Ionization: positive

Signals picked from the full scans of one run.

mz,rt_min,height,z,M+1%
709.497,6.94,3.7e3,1,29
398.760,6.94,3.7e3,-,-
399.770,6.95,7.0e3,-,-
124.960,6.95,3.8e3,-,-
437.191,6.95,3.7e3,-,-
478.332,6.95,1.2e4,1,28
99.513,6.95,1.0e4,-,-
185.115,6.95,6.7e3,-,-
239.966,6.95,5.0e3,-,-
215.093,6.96,5.4e3,-,-
69.994,6.96,4.2e3,-,-
272.933,6.96,3.6e3,-,-
309.204,6.96,2.0e4,1,17
140.998,6.96,1.5e4,-,-
478.326,6.96,1.3e4,1,26
217.104,6.96,6.5e3,-,-
413.269,6.96,5.7e3,-,-
431.258,6.96,3.6e3,-,-
627.535,6.97,5.4e3,-,-
343.289,6.97,4.2e3,-,-
282.635,6.97,4.0e3,-,-
234.040,6.97,5.2e3,-,-
182.961,6.97,4.5e3,-,-
603.533,6.97,4.2e3,1,43
548.298,6.97,4.1e3,-,-
508.339,6.98,9.7e3,1,23
808.582,6.99,2.7e4,1,34
441.191,6.99,6.1e3,-,-
367.318,6.99,5.9e3,-,-
808.576,6.99,2.8e4,1,33
804.548,6.99,1.4e4,1,42
448.290,6.99,1.1e4,-,-
480.402,6.99,1.1e4,1,31
867.538,6.99,9.1e3,-,-
588.257,6.99,9.1e3,-,-
828.543,6.99,8.5e3,1,43
807.570,6.99,7.8e3,-,-
279.612,6.99,7.7e3,-,-
302.616,6.99,6.8e3,-,-
778.536,6.99,6.1e3,-,-
811.600,6.99,5.3e3,-,-
495.238,6.99,5.2e3,-,-
403.230,6.99,4.7e3,-,-
605.247,6.99,4.3e3,-,-
768.581,6.99,4.3e3,-,-
893.553,6.99,4.2e3,-,-
516.356,6.99,3.7e3,-,-
566.276,7.00,2.3e4,1,31
518.254,7.00,2.1e4,1,20
529.257,7.00,1.3e4,-,-
583.266,7.00,8.6e3,-,-
399.217,7.00,8.3e3,-,-
620.194,7.00,5.6e3,1,43
835.665,7.00,4.6e3,-,-
329.160,7.00,3.6e3,-,-
550.388,7.00,2.3e4,1,27
261.653,7.00,2.2e4,-,-
500.246,7.00,1.8e4,-,-
520.776,7.00,1.6e4,-,-
512.282,7.00,1.1e4,2,68
459.219,7.00,8.8e3,1,23
370.368,7.00,7.4e3,-,-
628.386,7.00,7.3e3,1,29
752.942,7.00,6.6e3,2,93
769.915,7.00,6.1e3,1,70
529.765,7.00,5.3e3,-,-
542.256,7.00,4.7e3,-,-
577.245,7.00,4.6e3,-,-
705.583,7.00,4.5e3,-,-
579.265,7.00,4.5e3,-,-
338.342,7.01,1.3e4,-,-
760.929,7.02,2.2e4,2,81
486.618,7.02,1.3e4,-,-
271.984,7.02,9.8e3,-,-
443.253,7.02,8.7e3,-,-
504.712,7.02,8.6e3,-,-
501.527,7.02,7.8e3,-,-
367.183,7.02,5.9e3,2,47
281.154,7.02,5.5e3,-,-
762.592,7.02,5.4e3,-,-
730.538,7.02,4.6e3,-,-
993.595,7.02,4.4e3,2,126
631.322,7.02,4.2e3,-,-
273.163,7.02,2.6e4,-,-
421.271,7.02,2.5e4,1,22
485.157,7.02,2.1e4,-,-
464.703,7.02,1.6e4,-,-
940.530,7.02,1.3e4,1,47
958.537,7.02,1.3e4,1,45
252.649,7.02,1.2e4,-,-
341.639,7.02,1.1e4,-,-
503.294,7.02,7.5e3,2,34
291.139,7.02,6.8e3,-,-
262.637,7.02,6.4e3,2,39
270.625,7.02,6.2e3,-,-
268.626,7.02,4.5e3,-,-
942.551,7.02,3.9e3,1,44
487.910,7.03,1.4e4,-,-
290.140,7.03,1.3e4,-,-
963.950,7.03,6.3e3,-,-
813.682,7.03,4.6e3,-,-
273.670,7.04,1.7e4,-,-
713.441,7.04,3.8e3,1,46
468.441,7.04,1.3e4,1,28
781.952,7.04,1.2e4,2,79
773.961,7.04,5.1e3,2,94
184.073,7.05,2.7e4,-,-
528.913,7.05,2.1e4,-,-
530.137,7.05,1.3e4,-,-
500.800,7.05,1.0e4,-,-
523.823,7.05,9.6e3,-,-
533.311,7.05,7.9e3,-,-
522.557,7.05,7.2e3,-,-
532.810,7.05,6.0e3,-,-
311.662,7.05,3.8e3,-,-
531.542,7.05,3.6e3,-,-
531.311,7.05,2.6e4,2,53
294.187,7.05,1.8e4,2,44
515.335,7.05,1.4e4,2,37
527.596,7.05,1.2e4,-,-
794.993,7.05,8.6e3,2,89
491.793,7.05,7.5e3,2,49
787.002,7.06,3.9e3,1,61
159.946,7.06,3.8e3,-,-
805.024,7.06,2.4e4,1,37
805.536,7.06,2.2e4,-,-
552.333,7.06,2.1e4,2,49
530.378,7.06,1.7e4,-,-
541.294,7.06,1.1e4,2,51
311.164,7.06,1.1e4,2,37
291.650,7.06,9.4e3,-,-
533.303,7.06,8.1e3,1,29
797.035,7.06,6.4e3,2,89
177.957,7.06,6.4e3,-,-
375.216,7.06,6.1e3,3,59
281.968,7.06,4.8e3,-,-
314.028,7.06,4.3e3,-,-
292.146,7.06,4.2e3,2,47
535.858,7.07,1.9e4,1,17
535.358,7.07,1.6e4,1,34
808.025,7.07,9.3e3,1,72
626.301,7.07,8.8e3,1,24
303.195,7.07,8.1e3,2,43
839.524,7.07,7.3e3,2,84
312.160,7.07,5.9e3,2,31
388.202,7.07,4.4e3,2,47
550.287,7.07,4.2e3,1,57
299.655,7.07,4.1e3,-,-
332.133,7.07,3.8e3,-,-
554.336,7.07,1.2e4,2,57
808.035,7.07,1.0e4,1,64
600.404,7.07,6.7e3,1,34
240.099,7.07,4.0e3,-,-
510.773,7.07,4.0e3,-,-
546.779,7.08,3.0e4,-,-
646.279,7.08,2.2e4,1,43
546.899,7.08,7.4e3,-,-
332.627,7.08,6.8e3,-,-
630.302,7.08,5.1e3,-,-
585.833,7.08,4.1e3,2,48
331.625,7.08,3.7e3,-,-
625.311,7.08,1.4e4,-,-
323.640,7.08,1.3e4,2,34
592.346,7.08,1.0e4,1,44
614.332,7.08,7.9e3,-,-
631.329,7.09,2.7e4,1,23
614.343,7.09,7.7e3,1,33
315.651,7.09,5.7e3,2,49
735.419,7.09,4.9e3,1,40
468.398,7.09,3.9e3,-,-
724.528,7.10,4.2e3,-,-
496.341,7.11,5.1e3,1,21
429.327,7.11,3.8e3,-,-
804.548,7.11,5.8e3,-,-
781.558,7.11,4.9e3,-,-
490.329,7.12,1.3e4,-,-
385.293,7.12,3.9e3,-,-
273.650,7.13,1.4e4,2,30
367.320,7.13,1.4e4,1,27
503.242,7.13,8.2e3,-,-
508.570,7.13,6.6e3,-,-
297.238,7.13,4.8e3,-,-
149.083,7.13,3.8e3,-,-
598.375,7.13,3.7e3,-,-
441.301,7.13,5.2e3,1,29
425.267,7.14,9.5e3,-,-
513.294,7.14,4.6e3,-,-
588.340,7.14,4.9e3,-,-
403.284,7.14,4.7e3,-,-
112.977,7.14,4.7e3,-,-
550.626,7.15,1.5e4,-,-
344.261,7.15,6.2e3,1,21
100.510,7.15,4.2e3,-,-
286.681,7.15,3.7e3,2,52
229.142,7.15,5.1e3,-,-
214.917,7.16,8.7e3,-,-
371.265,7.16,7.3e3,2,45
634.340,7.16,7.3e3,1,38
428.336,7.16,6.2e3,-,-
472.363,7.16,5.1e3,-,-
488.358,7.16,2.3e4,-,-
225.911,7.16,9.5e3,-,-
110.009,7.16,8.8e3,-,-
261.130,7.16,6.9e3,-,-
217.104,7.16,6.8e3,-,-
413.266,7.16,5.4e3,1,27
706.520,7.16,4.8e3,1,48
128.018,7.16,4.2e3,-,-
507.271,7.17,2.5e4,-,-
84.959,7.17,1.2e4,-,-
142.978,7.17,1.2e4,-,-
167.012,7.17,6.1e3,-,-
167.987,7.17,3.7e3,-,-
530.340,7.17,1.9e4,1,28
234.040,7.17,6.2e3,-,-
362.240,7.17,3.7e3,-,-
399.770,7.18,6.8e3,-,-
166.103,7.18,3.8e3,-,-
709.492,7.18,3.8e3,-,-
371.767,7.18,3.9e3,2,64
325.200,7.19,8.8e3,-,-
347.195,7.19,5.0e3,-,-
326.203,7.19,3.7e3,-,-
285.221,7.20,1.8e4,1,20
359.152,7.20,1.3e4,-,-
388.393,7.20,7.2e3,1,30
354.286,7.20,4.8e3,-,-
260.634,7.20,4.1e3,-,-
567.273,7.20,8.4e3,-,-
768.581,7.20,5.8e3,-,-
357.142,7.20,4.8e3,-,-
487.281,7.20,4.4e3,-,-
779.537,7.20,4.3e3,-,-
867.540,7.21,1.0e4,1,46
267.210,7.21,5.9e3,-,-
300.289,7.21,5.0e3,-,-
422.728,7.21,4.5e3,-,-
604.203,7.21,4.3e3,1,40
709.499,7.21,3.7e3,-,-
261.643,7.21,1.1e4,-,-
727.564,7.21,7.4e3,-,-
229.139,7.21,4.6e3,-,-
507.241,7.21,4.6e3,-,-
274.171,7.21,4.4e3,-,-
496.284,7.21,4.2e3,2,79
737.431,7.21,4.1e3,2,79
969.594,7.22,3.0e4,1,46
484.250,7.22,1.9e4,-,-
253.652,7.22,1.7e4,-,-
478.324,7.22,9.1e3,-,-
953.622,7.22,8.8e3,1,64
811.598,7.22,8.0e3,1,41
730.538,7.22,7.9e3,-,-
423.285,7.22,7.6e3,-,-
762.588,7.22,7.1e3,-,-
716.595,7.22,6.4e3,1,45
813.674,7.22,6.1e3,1,56
504.779,7.22,5.7e3,1,37
926.554,7.22,5.6e3,1,43
744.584,7.22,4.6e3,-,-
908.535,7.22,4.1e3,1,85
467.942,7.22,2.5e4,-,-
931.647,7.22,2.1e4,1,47
477.315,7.22,1.9e4,2,45
469.111,7.22,1.4e4,-,-
970.593,7.22,1.4e4,1,39
450.331,7.22,1.0e4,1,21
244.654,7.22,9.0e3,1,29
265.166,7.22,8.9e3,-,-
987.569,7.22,7.9e3,1,51
975.611,7.22,7.6e3,1,47
735.418,7.22,7.0e3,1,42
991.581,7.22,5.8e3,-,-
757.548,7.22,4.8e3,-,-
736.940,7.22,4.7e3,1,69
271.616,7.22,4.2e3,-,-
563.272,7.22,4.1e3,-,-
392.292,7.23,2.0e4,1,20
534.302,7.23,1.1e4,1,39
502.262,7.23,1.1e4,-,-
471.836,7.23,9.1e3,-,-
463.260,7.23,8.1e3,-,-
444.443,7.23,4.3e3,-,-
447.281,7.23,3.9e3,-,-
383.279,7.23,3.9e3,-,-
443.226,7.23,3.7e3,-,-
794.596,7.24,4.8e3,1,35
754.531,7.24,4.6e3,-,-
561.251,7.24,3.7e3,-,-
530.356,7.24,1.4e4,1,25
865.525,7.24,5.3e3,-,-
744.600,7.24,4.1e3,-,-
796.522,7.24,3.6e3,-,-
778.535,7.25,1.0e4,-,-
733.398,7.25,5.1e3,1,54
868.553,7.25,5.0e3,-,-
753.525,7.25,4.1e3,-,-
379.283,7.25,8.4e3,1,21
274.673,7.25,6.1e3,2,37
893.555,7.25,5.3e3,1,46
754.537,7.25,4.2e3,-,-
564.262,7.26,2.1e4,1,26
835.662,7.26,7.1e3,-,-
798.539,7.26,5.9e3,-,-
868.541,7.26,5.2e3,-,-
401.263,7.26,5.0e3,-,-
445.122,7.26,4.6e3,1,44
445.115,7.26,4.9e3,-,-
401.268,7.26,4.7e3,-,-
282.277,7.26,4.5e3,-,-
282.635,7.27,2.1e4,2,35
234.040,7.27,6.6e3,-,-
477.228,7.27,4.6e3,-,-
485.114,7.27,1.6e4,1,41
496.340,7.27,1.2e4,1,17
586.242,7.27,4.1e3,-,-
421.270,7.28,5.6e3,-,-
526.549,7.28,5.3e3,-,-
279.233,7.28,1.8e4,1,22
528.320,7.28,7.9e3,-,-
354.294,7.28,6.9e3,-,-
560.373,7.28,5.1e3,-,-
317.179,7.28,4.2e3,-,-
482.324,7.29,1.5e4,-,-
538.385,7.29,7.4e3,1,31
570.274,7.29,7.1e3,-,-
582.232,7.29,6.0e3,-,-
603.533,7.29,4.5e3,-,-
340.394,7.30,8.6e3,-,-
570.280,7.30,6.9e3,-,-
709.489,7.30,4.4e3,-,-
751.411,7.30,1.6e4,-,-
234.037,7.30,6.5e3,-,-
609.374,7.31,6.6e3,-,-
530.299,7.31,4.6e3,-,-
487.249,7.31,4.4e3,-,-
492.573,7.31,7.2e3,-,-
399.771,7.31,6.5e3,-,-
534.359,7.31,3.7e3,-,-
514.327,7.32,2.7e4,1,26
263.237,7.32,1.2e4,-,-
337.273,7.32,1.1e4,-,-
384.382,7.32,8.2e3,1,26
234.040,7.32,7.1e3,-,-
229.142,7.32,5.6e3,-,-
245.227,7.32,5.6e3,-,-
526.430,7.32,4.1e3,1,29
421.269,7.32,3.7e3,-,-
355.284,7.33,7.9e3,1,34
650.437,7.33,4.1e3,1,38
516.388,7.33,3.9e3,-,-
377.265,7.33,1.1e4,1,21
536.407,7.33,7.9e3,-,-
125.084,7.35,1.0e4,-,-
400.302,7.35,4.1e3,-,-
344.260,7.35,9.1e3,-,-
732.557,7.36,4.2e3,1,37
186.980,7.36,4.1e3,-,-
184.985,7.37,9.3e3,-,-
326.304,7.37,8.4e3,1,25
229.142,7.37,6.2e3,-,-
311.255,7.37,4.0e3,-,-
217.104,7.37,8.6e3,-,-
280.095,7.37,3.8e3,-,-
369.349,7.37,3.7e3,-,-
361.235,7.38,1.6e4,1,24
337.103,7.38,4.5e3,-,-
134.117,7.38,5.4e3,-,-
166.104,7.39,4.4e3,-,-
478.329,7.39,1.0e4,1,25
582.368,7.40,4.3e3,-,-
751.394,7.40,1.0e4,-,-
142.983,7.40,7.1e3,-,-
744.582,7.40,4.0e3,-,-
167.988,7.40,3.8e3,-,-
143.958,7.41,8.1e3,-,-
428.335,7.41,7.2e3,-,-
354.286,7.41,5.8e3,-,-
790.551,7.41,4.1e3,-,-
514.326,7.42,2.0e4,-,-
494.353,7.42,8.3e3,-,-
554.473,7.42,3.9e3,-,-
552.328,7.42,6.4e3,-,-
185.115,7.42,6.0e3,-,-
282.635,7.42,4.9e3,-,-
733.396,7.42,3.7e3,1,46
146.980,7.43,6.0e3,-,-
265.653,7.43,4.2e3,-,-
560.370,7.43,1.5e4,1,28
182.961,7.43,4.7e3,-,-
752.521,7.45,1.3e4,-,-
247.167,7.45,6.2e3,-,-
389.176,7.45,5.2e3,-,-
453.159,7.45,4.6e3,-,-
577.520,7.45,4.0e3,-,-
382.163,7.45,4.0e3,-,-
283.203,7.45,3.8e3,-,-
518.359,7.46,2.2e4,1,26
329.574,7.46,2.1e4,1,17
293.225,7.46,1.9e4,1,23
